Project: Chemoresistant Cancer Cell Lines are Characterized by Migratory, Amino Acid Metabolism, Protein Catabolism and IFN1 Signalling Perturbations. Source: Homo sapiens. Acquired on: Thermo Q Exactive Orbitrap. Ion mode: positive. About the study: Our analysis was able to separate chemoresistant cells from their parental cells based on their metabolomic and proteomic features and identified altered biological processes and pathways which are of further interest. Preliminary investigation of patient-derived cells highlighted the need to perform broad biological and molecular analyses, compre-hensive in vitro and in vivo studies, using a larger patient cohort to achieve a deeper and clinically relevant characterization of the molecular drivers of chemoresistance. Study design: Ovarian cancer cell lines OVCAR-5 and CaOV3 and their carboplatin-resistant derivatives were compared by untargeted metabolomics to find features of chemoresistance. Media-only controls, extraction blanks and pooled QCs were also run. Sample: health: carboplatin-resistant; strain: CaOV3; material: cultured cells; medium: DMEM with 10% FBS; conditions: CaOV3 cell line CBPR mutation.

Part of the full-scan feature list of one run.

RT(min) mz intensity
12.53 873.8001 1.4e6
12.53 168.0657 1.3e6
12.53 145.0025 1.3e6
12.53 621.8564 1.3e6
12.53 760.7914 1.1e6
12.53 504.7090 1.0e6
12.55 1220.7199 2.6e6
12.55 323.8506 1.1e6
12.55 167.1038 1.1e6
12.56 727.8197 1.7e6
12.56 128.9681 1.6e6
12.56 144.9979 1.2e6
12.56 769.8107 1.2e6
12.56 144.9624 1.1e6
12.58 1220.7256 3.0e6
12.58 842.8009 2.3e6
12.58 116.0878 2.2e6
12.58 124.0870 1.2e6
12.58 685.8270 1.1e6
12.58 95.0606 9.8e5
12.58 208.1181 9.5e5
12.58 502.7113 9.4e5
12.58 173.0923 9.4e5
12.58 281.8206 9.0e5
12.59 130.9665 3.3e6
12.59 133.0608 2.5e6
12.59 758.8168 2.1e6
12.59 674.8368 1.8e6
12.59 162.0561 1.7e6
12.59 362.7425 1.7e6
12.59 273.0411 1.3e6
12.59 283.8187 1.3e6
12.59 801.8131 1.1e6
12.61 413.7783 4.5e6
12.61 411.7802 3.1e6
12.61 415.7768 3.0e6
12.61 705.8379 2.1e6
12.61 831.8104 1.8e6
12.61 1010.7637 1.4e6
12.61 658.7729 1.0e6
